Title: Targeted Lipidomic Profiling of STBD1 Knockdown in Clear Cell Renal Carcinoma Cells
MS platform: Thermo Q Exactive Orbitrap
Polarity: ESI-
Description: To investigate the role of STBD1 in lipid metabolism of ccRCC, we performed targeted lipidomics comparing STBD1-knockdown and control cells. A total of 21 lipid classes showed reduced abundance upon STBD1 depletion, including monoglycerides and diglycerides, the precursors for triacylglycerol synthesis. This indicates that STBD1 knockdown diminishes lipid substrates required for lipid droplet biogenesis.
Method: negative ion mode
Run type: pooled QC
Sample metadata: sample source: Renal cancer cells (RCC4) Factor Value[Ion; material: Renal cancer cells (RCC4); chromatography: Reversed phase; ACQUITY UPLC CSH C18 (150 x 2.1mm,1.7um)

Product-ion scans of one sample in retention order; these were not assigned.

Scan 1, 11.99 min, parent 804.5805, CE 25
158.9746 100
115.9194 100
100.9322 46
281.2488 40
255.2331 21
744.5581 11
734.4114 7
373.6630 6
84.9574 5

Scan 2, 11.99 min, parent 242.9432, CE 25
174.9554 100
146.9603 28
225.1491 3
128.8408 3
105.1036 2

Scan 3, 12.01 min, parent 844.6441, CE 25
844.6384 100
339.3276 77
757.5688 66
281.2491 53
152.9948 44
475.3204 43
808.6634 32
493.3291 25
78.9571 22
307.2659 15
646.6062 14
367.3564 14
309.2830 12
358.1429 11
119.0335 11
89.0224 11
160.8097 10
286.7603 10

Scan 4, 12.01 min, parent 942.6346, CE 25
115.9195 100
158.9746 89
100.9322 44
116.9270 3
99.9237 3

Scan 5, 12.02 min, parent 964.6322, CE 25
112.9843 100
180.9725 5
148.1806 3
738.4244 3
782.6656 3
634.0628 3
303.2350 2
730.1740 2
143.9623 2

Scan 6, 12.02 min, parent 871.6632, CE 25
580.5829 100
811.6653 80
784.5984 72
502.3356 65
580.6660 58
281.2482 58
309.3223 47
173.8776 45
204.1129 45
504.3032 43
177.9193 43
119.1623 42

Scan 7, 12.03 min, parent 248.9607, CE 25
112.9843 100

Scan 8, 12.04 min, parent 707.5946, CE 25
97.4804 100
277.7056 26
316.2445 25
82.3074 24

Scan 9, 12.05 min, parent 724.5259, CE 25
78.9174 100
112.9842 5
263.8498 4
322.6655 4
105.8748 4

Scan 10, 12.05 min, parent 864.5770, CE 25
80.9154 100
78.9169 14
301.2168 13
580.6752 10
580.5259 9
580.6014 9
281.2472 8
796.2780 7
837.5990 7
100.9552 7
216.8423 7
286.9462 7
610.7578 7
452.8787 6
849.2120 6

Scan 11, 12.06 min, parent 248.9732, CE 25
248.9731 100
112.9844 2

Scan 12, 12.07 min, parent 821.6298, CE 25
214.8177 100
517.1570 92
704.1812 91
220.0757 81

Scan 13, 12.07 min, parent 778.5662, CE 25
115.9194 100
158.9747 94
100.9317 42
255.2328 18
301.8624 10
309.3556 10

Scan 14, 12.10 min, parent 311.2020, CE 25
311.1996 100
174.9552 70
149.0962 17
146.9599 6
137.9044 4
243.8147 4
268.0294 4
237.2376 4
75.9051 4

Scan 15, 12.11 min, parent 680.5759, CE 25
514.0082 100
410.8578 99
555.1935 93
577.7159 93

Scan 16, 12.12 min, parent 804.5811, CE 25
281.2489 100
115.9194 88
158.9745 86
100.9318 45
255.2321 36
744.5472 32
475.6618 13
482.0512 12
100.0110 12
140.8535 11

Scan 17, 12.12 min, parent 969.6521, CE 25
158.9745 100
115.9193 89
112.9842 84
100.9318 41
773.6514 21
159.9758 19
116.9191 19
806.0585 15
664.0170 15
155.1821 14
633.8640 14

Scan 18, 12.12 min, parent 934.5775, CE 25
281.2494 100
798.5995 63
866.5941 27
112.9842 25
337.3133 24
489.1002 23
832.1759 20
316.1752 19

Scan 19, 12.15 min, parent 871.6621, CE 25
811.6697 100
168.0426 21
157.9944 17
611.3560 17
420.8789 17
588.2198 15
111.1091 14
82.9643 13

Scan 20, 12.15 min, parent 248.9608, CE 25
112.9843 100

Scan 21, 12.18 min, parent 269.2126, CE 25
269.2118 100
225.2218 10
107.0484 8
223.1429 8
248.9195 7
190.0166 7
204.1703 6

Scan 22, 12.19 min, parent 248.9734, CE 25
248.9730 100
112.9842 2

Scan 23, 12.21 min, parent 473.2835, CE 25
473.2841 100
401.7814 11
112.2618 10
319.0859 9
103.1896 9
155.4329 9
100.7148 8
104.2435 8
120.3564 8

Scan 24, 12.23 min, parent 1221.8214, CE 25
1175.7968 100
889.0582 33
453.2344 33
759.6956 32
629.8260 31
957.2576 31
453.4562 30
173.9879 28
231.0275 28
159.0634 28
228.8701 27

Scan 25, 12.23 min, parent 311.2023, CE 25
311.1992 100
174.9552 78
149.0965 17
146.9607 9
91.0411 5

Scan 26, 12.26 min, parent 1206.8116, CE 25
1160.7936 100
179.0553 83
101.0227 67
161.0447 61
89.0226 56
221.0659 43
113.0228 37
940.1457 36
112.9840 29
133.9341 28
149.0690 27

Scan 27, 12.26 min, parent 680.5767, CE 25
97.4808 100
639.5943 40
522.6262 38
75.3014 36
310.8467 34

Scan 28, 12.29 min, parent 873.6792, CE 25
229.8119 100
467.0380 88
469.9773 80
112.9840 79
456.0121 76
468.0792 72

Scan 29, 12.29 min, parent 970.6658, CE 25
115.9195 100
158.9746 98
100.9323 39
99.9241 2

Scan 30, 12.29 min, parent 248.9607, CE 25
112.9843 100
